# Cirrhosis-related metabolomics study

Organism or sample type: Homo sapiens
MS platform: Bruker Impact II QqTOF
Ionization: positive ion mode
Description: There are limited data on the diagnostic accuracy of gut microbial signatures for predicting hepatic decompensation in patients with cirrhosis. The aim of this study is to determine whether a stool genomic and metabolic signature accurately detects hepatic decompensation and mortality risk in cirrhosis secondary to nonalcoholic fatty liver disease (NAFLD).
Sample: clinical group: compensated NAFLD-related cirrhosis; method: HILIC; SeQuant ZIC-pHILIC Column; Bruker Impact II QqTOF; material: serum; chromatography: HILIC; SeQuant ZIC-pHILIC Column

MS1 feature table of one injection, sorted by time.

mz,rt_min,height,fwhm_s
808.577,8.66,4.3e2,26
135.066,8.70,1.5e3,10
158.118,8.70,1.0e3,21
114.128,8.70,7.1e2,18
190.089,8.73,1.9e3,10
160.134,8.73,9.3e2,23
600.331,8.87,1.5e3,14
121.065,8.87,7.2e2,18
204.087,8.87,6.7e2,22
576.329,8.92,2.3e3,12
146.118,8.92,2.1e3,12
148.076,8.92,1.7e3,15
338.135,8.92,1.5e3,15
100.112,8.92,1.3e3,15
548.282,8.92,1.1e3,21
624.327,8.92,1.1e3,15
222.098,8.92,8.5e2,26
280.138,8.92,7.4e2,20
333.145,8.97,8.8e2,26
312.111,8.97,4.9e2,30
550.314,9.02,2.2e3,12
526.313,9.02,2.1e3,12
574.314,9.02,1.5e3,12
606.288,9.02,7.9e2,18
499.346,9.02,4.3e2,30
423.182,9.07,8.8e2,15
172.038,9.12,3.9e2,12
484.184,9.22,2.1e3,12
542.346,9.22,2.1e3,18
590.344,9.22,1.4e3,15
286.105,9.22,1.2e3,12
343.190,9.22,1.1e3,12
568.359,9.22,1.0e3,15
154.085,9.22,7.3e2,12
813.621,9.22,4.9e2,21
84.081,9.27,2.2e3,12
566.344,9.27,2.1e3,15
136.044,9.27,2.1e3,12
217.097,9.27,2.1e3,12
829.881,9.27,1.1e3,12
731.605,9.27,1.1e3,39
499.215,9.27,1.1e3,21
228.196,9.27,7.5e2,24
785.648,9.27,6.7e2,18
810.602,9.32,2.1e3,38
163.087,9.32,1.3e3,15
806.566,9.32,1.0e3,30
689.557,9.32,7.3e2,41
811.664,9.32,6.9e2,24
424.343,9.32,6.4e2,30
94.065,9.37,2.3e3,15
701.559,9.37,2.1e3,35
114.055,9.37,1.5e3,12
294.155,9.37,1.5e3,21
808.583,9.37,1.3e3,32
812.614,9.37,1.3e3,24
458.224,9.37,9.6e2,15
144.066,9.42,1.9e3,21
341.174,9.42,1.6e3,18
675.544,9.42,1.6e3,38
729.592,9.42,8.1e2,38
426.357,9.42,8.0e2,12
134.082,9.47,2.6e3,18
154.053,9.47,9.0e2,15
400.344,9.47,7.6e2,18
115.052,9.47,7.4e2,21
215.139,9.51,1.4e3,21
276.145,9.51,9.2e2,12
109.029,9.57,1.3e3,12
86.060,9.67,1.0e3,31
428.278,9.67,6.1e2,36
227.090,9.73,1.7e3,7
230.096,9.78,1.7e3,15
152.038,9.78,8.5e2,12
126.103,9.83,2.7e3,16
200.102,9.83,1.8e3,13
123.081,9.83,1.6e3,13
151.076,9.83,9.1e2,10
99.044,9.83,7.5e2,29
1000.223,9.83,5.8e2,13
146.093,9.88,2.6e3,12
97.028,9.88,2.1e3,15
213.113,9.88,1.4e3,10
171.077,9.88,9.7e2,25
204.124,9.88,7.0e2,23
141.041,9.92,1.2e3,18
191.104,9.92,1.1e3,13
184.047,9.92,1.1e3,12
117.056,9.92,7.6e2,13
733.331,9.92,6.9e2,14
300.129,9.97,1.5e3,10
110.027,9.97,1.2e3,7
259.092,9.97,1.1e3,9
134.118,9.99,9.9e2,14
159.050,10.04,8.8e2,27
95.061,10.04,7.3e2,23
247.211,10.04,6.7e2,9
229.130,10.05,1.9e3,8
190.119,10.05,1.7e3,11
300.278,10.05,7.9e2,30
106.086,10.05,4.5e2,12
131.118,10.07,1.3e3,12
188.176,10.07,1.2e3,43
270.148,10.07,5.2e2,9
152.032,10.12,1.3e3,8
155.071,10.12,1.3e3,9
151.048,10.12,1.1e3,8
120.102,10.16,8.8e2,9
483.170,10.16,6.6e2,5
205.130,10.17,2.1e3,11
129.055,10.20,1.4e3,11
173.081,10.20,1.1e3,11
501.054,10.30,2.7e3,21
707.077,10.30,2.4e3,24
821.072,10.30,2.4e3,15
738.572,10.30,2.3e3,12
444.057,10.30,2.2e3,21
740.569,10.30,2.1e3,18
611.056,10.30,2.1e3,18
819.074,10.30,1.8e3,15
340.048,10.30,1.5e3,15
666.053,10.30,1.5e3,18
654.073,10.30,1.4e3,18
768.067,10.30,1.4e3,15
90.055,10.30,1.3e3,12
737.573,10.30,1.3e3,15
550.065,10.30,1.2e3,18
605.565,10.30,1.2e3,12
908.078,10.30,1.2e3,12
601.069,10.30,1.1e3,18
908.744,10.30,1.1e3,18
205.097,10.30,6.1e2,24
730.733,10.30,6.0e2,12
554.059,10.35,2.6e3,18
167.071,10.35,2.6e3,12
552.060,10.35,2.4e3,21
739.568,10.35,2.3e3,18
790.574,10.35,2.1e3,18
553.060,10.35,1.9e3,18
311.199,10.35,1.9e3,15
148.004,10.35,1.8e3,18
93.066,10.35,1.8e3,12
448.052,10.35,1.7e3,12
741.565,10.35,1.7e3,18
873.076,10.35,1.6e3,15
820.072,10.35,1.6e3,18
551.063,10.35,1.6e3,15
445.056,10.35,1.5e3,15
503.051,10.35,1.5e3,18
766.065,10.35,1.4e3,18
315.231,10.35,1.4e3,18
818.079,10.35,1.4e3,15
721.052,10.35,1.3e3,18
767.067,10.35,1.2e3,18
495.064,10.35,1.2e3,18
181.038,10.35,1.1e3,15
732.070,10.35,1.1e3,12
214.092,10.35,1.1e3,24
607.562,10.35,9.8e2,15
336.052,10.35,9.2e2,18
556.057,10.35,8.4e2,15
602.068,10.35,8.4e2,12
579.559,10.35,8.4e2,15
193.072,10.35,8.3e2,18
580.559,10.35,8.0e2,12
578.562,10.35,7.9e2,12
608.556,10.35,7.9e2,12
119.035,10.35,6.6e2,12
446.055,10.40,2.6e3,18
177.077,10.40,2.1e3,12
742.559,10.40,1.3e3,15
911.408,10.40,8.7e2,15
106.086,10.45,8.6e2,21
155.043,10.50,2.4e3,28
114.055,10.50,2.1e3,21
332.145,10.50,1.7e3,24
190.071,10.50,9.6e2,18
128.072,10.50,6.3e2,27
85.028,10.55,1.0e3,27
263.133,10.55,6.4e2,18
295.114,10.60,1.9e3,12
213.099,10.60,1.2e3,37
144.066,10.60,1.1e3,15
88.039,10.65,2.3e3,28
248.124,10.65,1.7e3,15
171.096,10.65,1.6e3,74
292.103,10.65,1.4e3,24
496.342,10.65,1.0e3,43
145.050,10.70,1.9e3,35
128.032,10.70,1.4e3,12
117.114,10.75,2.3e3,30
217.014,10.75,1.8e3,8
338.190,10.75,5.9e2,24
263.085,10.79,2.3e3,13
156.027,10.79,1.3e3,15
178.009,10.83,8.3e2,7
302.123,10.83,5.0e2,6
218.124,10.85,7.4e2,8
191.067,10.86,1.8e3,8
235.096,10.90,7.9e2,8
316.138,10.90,5.4e2,8
176.067,10.90,1.9e3,8
295.157,10.95,5.5e2,15
274.089,10.96,8.8e2,10
310.129,10.98,1.2e3,15
159.051,10.98,1.1e3,54
141.040,10.99,8.2e2,51
86.097,11.01,8.6e2,67
616.173,11.01,7.6e2,35
203.076,11.01,6.2e2,28
312.111,11.01,5.5e2,8
236.017,11.01,4.9e2,6
328.139,11.02,1.9e3,18
124.087,11.02,1.6e3,72
282.119,11.02,6.2e2,7
168.030,11.02,4.8e2,7
344.133,11.07,1.2e3,18
278.122,11.07,6.5e2,15
367.149,11.10,7.7e2,21
219.054,11.10,5.1e2,6
159.033,11.12,4.7e2,5
217.038,11.12,1.0e3,26
262.038,11.14,1.5e3,6
158.997,11.14,1.3e3,23
140.003,11.14,9.4e2,14
177.007,11.14,8.8e2,26
616.184,11.14,4.4e2,5
157.018,11.15,2.0e3,38
171.077,11.15,7.6e2,11
276.150,11.17,6.5e2,2
83.021,11.17,5.5e2,4
175.028,11.18,1.4e3,17
200.024,11.18,6.3e2,15
116.986,11.26,9.1e2,46
173.022,11.27,5.9e2,29
220.082,11.28,6.4e2,10
72.081,11.29,5.7e2,6
219.054,11.32,5.9e2,5
128.071,11.34,6.1e2,6
201.062,11.35,5.0e2,25
134.046,11.39,6.8e2,4
119.090,11.40,6.5e2,6
141.041,11.42,4.8e2,7
132.077,11.42,3.8e2,4
114.066,11.43,2.3e3,107
83.022,11.45,1.0e3,42
220.081,11.49,6.0e2,9
277.103,11.52,5.1e2,12
132.076,11.52,4.5e2,5
149.057,11.54,7.2e2,9
201.985,11.55,5.9e2,7
177.008,11.57,6.9e2,5
116.071,11.57,8.7e2,48
496.337,11.57,5.7e2,7
119.090,11.60,6.1e2,9
131.118,11.60,4.1e2,7
86.097,11.66,5.0e2,10
304.162,11.69,1.4e3,10
276.154,11.70,8.9e2,11
141.040,11.73,6.7e2,12
217.040,11.75,5.1e2,4
311.201,11.82,5.9e2,7
86.096,11.82,5.4e2,6
200.041,11.82,6.7e2,14
173.022,11.84,5.3e2,8
119.089,11.89,5.7e2,6
217.038,11.90,5.0e2,11
315.231,11.94,5.0e2,4
496.341,11.94,4.8e2,13
228.195,11.94,4.5e2,15
280.140,11.99,5.0e2,12
171.076,12.00,9.2e2,14
162.113,12.00,6.1e2,10
263.013,12.04,1.5e3,13
175.028,12.04,7.4e2,20
496.341,12.04,5.8e2,5
129.066,12.08,6.9e2,15
247.210,12.15,5.3e2,8
311.146,12.19,9.2e2,46
325.161,12.27,7.4e2,12
162.114,12.27,4.1e2,7
158.998,12.30,5.8e2,18
298.052,12.34,9.4e2,14
131.119,12.34,4.5e2,8
126.103,12.36,7.5e2,11
264.216,12.42,4.5e2,11
217.038,12.48,5.2e2,14
81.031,12.48,4.7e2,8
315.231,12.49,4.4e2,5
228.195,12.49,3.7e2,7
116.071,12.50,5.8e2,14
111.074,12.52,5.6e2,5
141.040,12.54,4.9e2,7
333.128,12.55,9.7e2,9
200.041,12.56,7.9e2,34
175.029,12.57,5.5e2,10
159.051,12.57,4.6e2,11
83.021,12.61,1.1e3,29
171.096,12.63,2.5e3,29
325.161,12.63,6.5e2,18
119.090,12.63,6.6e2,15
125.071,12.65,1.6e3,32
132.103,12.65,7.2e2,11
130.049,12.68,1.1e3,4
212.096,12.69,1.1e3,18
311.199,12.72,2.1e3,16
593.004,12.77,2.7e3,9
707.994,12.77,1.9e3,9
478.009,12.77,1.9e3,9
248.022,12.77,1.8e3,9
230.995,12.77,1.6e3,9
135.024,12.77,1.6e3,10
650.499,12.77,1.5e3,8
822.989,12.77,1.4e3,10
937.985,12.77,1.1e3,9
363.015,12.77,9.1e2,10
252.977,12.82,5.4e2,11
295.169,12.86,1.4e3,12
314.222,12.86,1.2e3,12
120.957,12.88,4.7e2,14
137.984,12.89,1.2e3,18
228.196,12.91,7.8e2,24
116.071,12.93,7.9e2,20
119.090,12.93,6.6e2,10
329.211,12.93,6.4e2,19
247.209,12.93,4.5e2,9
148.061,12.95,1.5e3,8
130.050,12.95,9.6e2,12
496.340,12.95,8.4e2,20
132.103,12.95,7.3e2,4
124.087,12.96,6.8e2,8
111.075,12.98,6.6e2,5
129.066,12.98,5.2e2,11
102.128,13.00,5.1e2,8
122.072,13.01,6.5e2,9
333.130,13.06,4.9e2,5
325.161,13.07,8.2e2,20
311.147,13.07,7.5e2,5
171.096,13.11,2.4e3,19
311.145,13.11,1.2e3,12
228.196,13.11,6.3e2,4
126.103,13.11,5.5e2,12
102.128,13.12,5.7e2,13
241.031,13.14,6.2e2,17
108.056,13.15,1.6e3,45
159.051,13.18,4.4e2,10
315.229,13.22,3.9e2,5
311.199,13.24,6.5e2,7
116.987,13.24,4.0e2,4
177.008,13.25,5.0e2,6
175.028,13.29,6.1e2,27
247.209,13.34,4.7e2,8
132.102,13.39,6.2e2,20
158.997,13.39,5.5e2,15
200.041,13.41,1.1e3,38
357.252,13.41,6.9e2,12
228.195,13.41,4.1e2,4
311.202,13.42,5.5e2,6
217.039,13.50,5.0e2,3
119.089,13.52,4.8e2,6
179.129,13.56,8.2e2,20
333.128,13.61,6.5e2,42
132.102,13.64,5.0e2,12
119.090,13.65,6.0e2,15
228.195,13.72,5.2e2,7
102.128,13.74,6.0e2,11
311.200,13.76,6.5e2,13
315.231,13.79,5.1e2,19
171.095,13.85,6.6e2,4
177.008,13.86,5.2e2,5
73.065,13.88,4.3e2,4
158.997,13.92,5.6e2,21
333.126,13.93,5.5e2,5
228.196,13.95,4.9e2,3
81.031,13.95,4.9e2,3
175.028,14.00,6.4e2,33
264.218,14.00,5.4e2,3
102.128,14.02,6.3e2,7
148.062,14.03,7.5e2,18
171.097,14.08,7.7e2,16
311.200,14.09,5.7e2,10
228.196,14.11,5.4e2,18
132.102,14.14,5.6e2,24
81.031,14.15,7.8e2,8
264.217,14.18,5.7e2,7
224.113,14.20,8.5e2,34
228.196,14.20,5.4e2,18
148.061,14.29,6.4e2,9
158.997,14.38,5.2e2,10
81.031,14.38,4.5e2,8
175.028,14.43,5.6e2,31
264.217,14.48,5.0e2,9
158.996,14.49,4.5e2,9
132.103,14.51,5.2e2,7
204.154,14.53,1.0e3,14
125.071,14.53,4.8e2,6
246.206,14.57,2.3e3,278
264.215,14.58,4.9e2,6
148.061,14.61,6.2e2,17
116.071,14.61,4.2e2,3
